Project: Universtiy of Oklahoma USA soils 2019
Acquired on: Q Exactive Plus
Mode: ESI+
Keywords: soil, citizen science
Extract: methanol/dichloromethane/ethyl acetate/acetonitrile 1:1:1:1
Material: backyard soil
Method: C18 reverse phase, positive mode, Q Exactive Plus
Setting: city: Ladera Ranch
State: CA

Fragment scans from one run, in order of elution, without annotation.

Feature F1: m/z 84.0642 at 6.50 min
mz,intensity
56.0502,999
75.1045,36

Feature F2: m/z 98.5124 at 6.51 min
mz,intensity
56.9655,999
57.0454,26
70.0656,43

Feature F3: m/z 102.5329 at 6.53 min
mz,intensity
56.9655,999
70.0132,94
79.0184,422
88.0236,191

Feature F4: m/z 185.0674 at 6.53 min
mz,intensity
56.9656,49
84.9601,999
91.0546,342
102.9705,159
116.9723,58
120.9810,46
125.9861,117
143.9967,156
162.0069,132
162.0512,103

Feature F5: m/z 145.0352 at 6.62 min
mz,intensity
60.9872,60
62.9297,132
78.9976,60
84.9600,36
97.0079,112
103.9559,32
121.9662,283
122.0193,999
140.0298,33
145.0351,253

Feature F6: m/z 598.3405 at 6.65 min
mz,intensity
56.9655,258
84.9601,999
493.2986,247
511.3101,513
529.3196,815
547.3286,246
552.3344,233
557.3142,284
575.3240,894
598.3417,354

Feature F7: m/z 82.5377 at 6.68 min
mz,intensity
55.0550,999
56.0500,254
56.9659,162
80.8827,185

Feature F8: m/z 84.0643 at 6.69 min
mz,intensity
56.0502,999
67.0548,32

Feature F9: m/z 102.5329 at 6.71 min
mz,intensity
56.9655,999
70.0133,36
79.0184,381
88.0236,97

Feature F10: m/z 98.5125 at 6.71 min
mz,intensity
56.0502,22
56.9655,999
57.0453,45
70.0656,64

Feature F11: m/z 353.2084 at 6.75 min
mz,intensity
89.8758,17
230.1400,36
267.0641,156
297.0752,474
353.2076,999

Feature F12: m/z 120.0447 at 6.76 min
mz,intensity
56.0502,65
74.0609,75
92.0500,66
102.0916,999
120.0448,191

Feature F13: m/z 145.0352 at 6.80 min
mz,intensity
60.9871,49
62.9297,166
78.9974,67
84.9601,49
97.0079,136
103.9556,55
104.0090,30
121.9662,419
122.0193,999
145.0350,240

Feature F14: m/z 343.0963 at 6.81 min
mz,intensity
56.9655,660
105.0338,275
149.0484,414
197.0119,267
253.0742,760
271.0847,315
279.0533,558
297.0639,999
302.0693,281
320.0801,224

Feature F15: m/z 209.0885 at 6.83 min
mz,intensity
56.9655,89
57.0706,67
84.9601,999
85.9633,124
102.9706,124
125.9862,114
143.9966,168
145.0002,70
167.0128,27
168.0159,28

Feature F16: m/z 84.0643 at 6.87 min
mz,intensity
56.0502,999

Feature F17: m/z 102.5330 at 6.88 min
mz,intensity
56.9655,999
70.0132,83
79.0184,391
88.0235,154

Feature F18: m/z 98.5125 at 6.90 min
mz,intensity
56.9655,999
57.0453,61
70.0657,69

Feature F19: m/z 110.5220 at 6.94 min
mz,intensity
56.9655,98
72.9376,63
77.9993,118
79.0184,50
87.0044,999
88.0046,217
88.0234,100
96.0096,112
97.0098,130
99.0135,69

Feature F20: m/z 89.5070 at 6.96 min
mz,intensity
61.0290,57
72.0450,66
72.0813,999

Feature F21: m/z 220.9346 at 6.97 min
mz,intensity
56.9655,112
57.0705,186
90.9770,999
174.9851,182
197.0112,22
198.0005,89

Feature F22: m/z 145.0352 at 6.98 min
mz,intensity
62.9297,262
78.9975,61
84.9603,34
97.0079,146
103.9558,74
104.0089,44
121.9662,551
122.0192,999
145.0350,247

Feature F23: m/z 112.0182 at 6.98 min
mz,intensity
56.9655,275
61.0403,72
68.0082,56
77.0132,424
84.0812,51
86.0183,88
89.0024,999
98.0074,499
100.0292,60
112.0180,114

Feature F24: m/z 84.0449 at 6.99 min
mz,intensity
56.0502,220
84.0448,999

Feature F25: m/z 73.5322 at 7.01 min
mz,intensity
53.9948,90
56.0502,999
57.0341,234
69.7167,411
69.7210,546

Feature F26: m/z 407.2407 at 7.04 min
mz,intensity
107.0856,40
149.0956,34
167.1065,45
195.0287,45
235.0930,46
295.0594,673
295.1085,55
347.2185,64
351.1218,186
407.2391,999

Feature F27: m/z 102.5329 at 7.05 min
mz,intensity
56.9655,999
70.0132,89
79.0183,376
88.0236,241

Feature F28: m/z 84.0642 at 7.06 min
mz,intensity
56.0502,999
70.0269,241

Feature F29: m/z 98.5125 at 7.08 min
mz,intensity
56.9655,999
57.0454,75
70.0658,116
71.0497,24

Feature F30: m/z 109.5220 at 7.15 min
mz,intensity
67.0548,21
69.0453,29
72.9377,42
77.9992,112
86.0069,32
87.0044,999
90.9480,32
96.0096,149
98.0137,30
